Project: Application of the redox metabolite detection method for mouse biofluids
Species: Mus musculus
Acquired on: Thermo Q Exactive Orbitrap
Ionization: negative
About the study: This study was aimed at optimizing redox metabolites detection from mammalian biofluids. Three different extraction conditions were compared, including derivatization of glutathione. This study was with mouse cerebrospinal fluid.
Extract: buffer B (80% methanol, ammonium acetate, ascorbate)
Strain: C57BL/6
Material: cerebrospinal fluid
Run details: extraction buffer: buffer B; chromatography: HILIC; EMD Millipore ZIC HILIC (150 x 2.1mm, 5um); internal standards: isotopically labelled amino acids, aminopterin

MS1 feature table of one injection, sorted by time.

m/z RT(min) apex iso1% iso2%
303.059 7.87 5.8e4 - -
296.963 7.87 5.6e4 - -
310.904 7.87 5.1e4 - -
308.907 7.87 4.1e4 - -
468.924 7.87 3.2e4 - -
322.084 7.87 3.2e4 - -
278.078 7.87 2.7e4 - -
308.052 7.87 2.7e4 - -
298.960 7.87 2.5e4 - -
487.034 7.87 2.1e4 - -
327.182 7.87 2.0e4 - -
231.015 7.87 2.0e4 - -
333.996 7.87 2.0e4 - -
386.974 7.87 1.9e4 - -
410.965 7.89 5.2e4 - -
246.058 7.89 5.0e4 - -
383.028 7.89 3.1e4 - -
568.985 7.89 2.3e4 - -
241.001 7.89 1.9e4 - -
279.074 7.92 1.4e5 - -
272.071 7.92 1.4e5 - -
353.006 7.92 1.2e5 - -
216.955 7.92 9.9e4 - -
279.078 7.92 9.5e4 - -
238.008 7.92 9.4e4 - -
321.045 7.92 7.7e4 - -
371.067 7.92 5.6e4 - -
349.040 7.92 4.0e4 - -
325.041 7.92 3.9e4 - -
262.154 7.92 3.0e4 - -
279.033 7.94 1.7e5 - -
279.026 7.94 6.8e4 - -
278.072 7.94 6.8e4 - -
227.072 7.94 5.6e4 - -
279.093 7.94 5.4e4 - -
358.995 7.94 4.1e4 - -
486.111 7.94 3.8e4 - -
309.064 7.94 3.6e4 - -
327.057 7.94 3.4e4 - -
503.010 7.94 3.1e4 - -
334.047 7.94 2.6e4 - -
299.045 7.94 2.6e4 - -
386.050 7.96 4.0e4 - -
87.020 7.97 1.3e5 - -
509.028 7.97 1.1e5 - -
211.002 7.97 1.1e5 - -
312.173 7.97 5.7e4 - -
279.000 7.97 3.3e4 - -
294.180 7.97 3.2e4 - -
315.020 7.99 1.1e5 - -
278.073 7.99 9.9e4 - -
295.026 7.99 9.4e4 - -
279.029 7.99 8.6e4 - -
101.005 7.99 8.0e4 - -
279.083 7.99 6.3e4 - -
340.204 7.99 5.2e4 - -
309.175 7.99 5.2e4 - -
667.049 7.99 4.8e4 - -
260.042 7.99 4.7e4 - -
234.158 7.99 4.1e4 - -
277.145 7.99 3.8e4 - -
517.014 7.99 3.8e4 - -
458.059 7.99 3.5e4 - -
295.013 8.02 1.7e5 - -
587.095 8.02 9.4e4 - -
278.042 8.02 9.4e4 - -
397.024 8.02 8.0e4 - -
153.997 8.02 5.9e4 - -
116.983 8.02 4.7e4 - -
249.172 8.02 4.2e4 - -
344.992 8.02 4.1e4 - -
625.064 8.02 3.8e4 - -
461.224 8.02 3.7e4 - -
280.237 8.02 3.3e4 - -
467.043 8.04 4.9e4 - -
309.024 8.04 1.8e5 - -
429.075 8.04 1.2e5 - -
161.027 8.04 1.1e5 - -
164.039 8.04 8.3e4 - -
431.051 8.04 7.8e4 - -
279.100 8.04 5.8e4 - -
250.145 8.04 5.7e4 - -
279.090 8.04 5.4e4 - -
525.001 8.04 4.7e4 - -
228.206 8.04 4.4e4 - -
334.047 8.04 3.8e4 - -
352.012 8.04 3.3e4 - -
445.052 8.06 1.6e5 7 -
99.009 8.07 1.9e5 - -
609.089 8.07 1.7e5 24 4
335.044 8.07 1.3e5 - -
194.997 8.07 9.2e4 - -
437.073 8.07 9.1e4 - -
329.014 8.07 7.3e4 - -
617.077 8.07 6.1e4 - -
254.221 8.07 5.4e4 - -
432.054 8.07 3.7e4 - -
346.119 8.07 3.4e4 - -
383.028 8.07 3.3e4 - -
301.035 8.09 6.6e4 - -
357.031 8.09 4.9e4 - -
241.145 8.09 4.2e4 - -
453.044 8.09 3.9e4 - -
459.055 8.12 1.1e5 7 -
603.072 8.12 9.2e4 - -
135.064 8.12 7.3e4 - -
408.967 8.12 7.2e4 - -
511.025 8.12 6.7e4 - -
309.015 8.12 4.1e4 - -
279.016 8.12 3.5e4 - -
423.077 8.12 3.3e4 - -
298.047 8.12 3.2e4 - -
257.240 8.12 2.5e4 - -
162.839 8.14 1.1e5 - -
287.039 8.14 5.9e4 - -
252.945 8.14 5.6e4 - -
278.041 8.14 5.1e4 - -
356.026 8.14 4.5e4 - -
280.237 8.14 3.1e4 - -
297.244 8.14 3.0e4 - -
517.014 8.14 2.7e4 - -
366.983 8.14 2.4e4 - -
87.045 8.17 1.5e5 - -
115.040 8.17 1.4e5 - -
134.865 8.17 1.1e5 - -
371.067 8.17 5.6e4 - -
90.028 8.17 5.1e4 - -
235.122 8.17 4.4e4 - -
430.076 8.17 4.2e4 - -
661.031 8.17 3.6e4 - -
503.010 8.17 3.1e4 - -
239.141 8.17 3.1e4 - -
566.988 8.17 3.1e4 - -
269.212 8.17 3.0e4 - -
93.019 8.17 2.9e4 - -
487.033 8.17 2.9e4 - -
336.047 8.17 2.5e4 - -
261.025 8.17 2.4e4 - -
471.043 8.17 2.4e4 - -
250.145 8.19 5.5e4 - -
199.805 8.19 8.6e4 - -
135.042 8.19 7.1e4 - -
279.074 8.19 7.0e4 - -
169.992 8.19 6.8e4 - -
248.046 8.19 6.6e4 - -
284.268 8.19 6.4e4 - -
312.172 8.19 5.8e4 - -
109.041 8.19 5.7e4 - -
349.040 8.19 5.5e4 - -
217.036 8.19 4.8e4 - -
307.048 8.19 4.3e4 - -
227.072 8.19 4.1e4 - -
296.963 8.19 3.5e4 - -
224.083 8.19 3.5e4 - -
323.062 8.19 3.3e4 - -
510.031 8.19 3.2e4 - -
242.221 8.19 2.7e4 - -
436.076 8.19 2.6e4 - -
367.359 8.19 2.5e4 - -
305.050 8.19 2.5e4 - -
245.044 8.19 2.5e4 - -
669.046 8.19 2.4e4 - -
311.296 8.19 2.1e4 - -
233.048 8.19 2.0e4 - -
185.119 8.22 4.1e4 - -
365.074 8.22 2.4e4 - -
116.983 8.22 2.3e4 - -
298.058 8.22 1.9e4 - -
129.092 8.24 1.7e5 - -
394.966 8.24 1.5e5 26 -
136.863 8.24 5.8e4 - -
135.015 8.24 5.8e4 - -
92.022 8.24 5.8e4 - -
175.010 8.24 5.0e4 - -
174.013 8.24 4.9e4 - -
149.097 8.24 3.8e4 - -
293.037 8.24 3.5e4 - -
240.008 8.24 2.3e4 - -
262.154 8.24 1.9e4 - -
244.986 8.24 1.9e4 - -
157.087 8.27 8.9e4 - -
214.971 8.27 8.8e4 - -
143.072 8.27 7.1e4 - -
337.014 8.27 4.4e4 - -
169.088 8.27 4.3e4 - -
135.048 8.27 3.7e4 - -
234.159 8.27 3.2e4 - -
216.968 8.27 2.9e4 - -
168.013 8.27 2.7e4 - -
96.009 8.27 2.4e4 - -
333.996 8.27 2.4e4 - -
133.066 8.27 2.0e4 - -
315.032 8.29 8.9e4 - -
153.020 8.29 7.2e4 - -
281.051 8.29 5.6e4 - -
190.036 8.29 5.2e4 - -
200.174 8.29 5.2e4 - -
228.205 8.29 4.9e4 - -
154.088 8.29 4.1e4 - -
157.051 8.29 3.6e4 - -
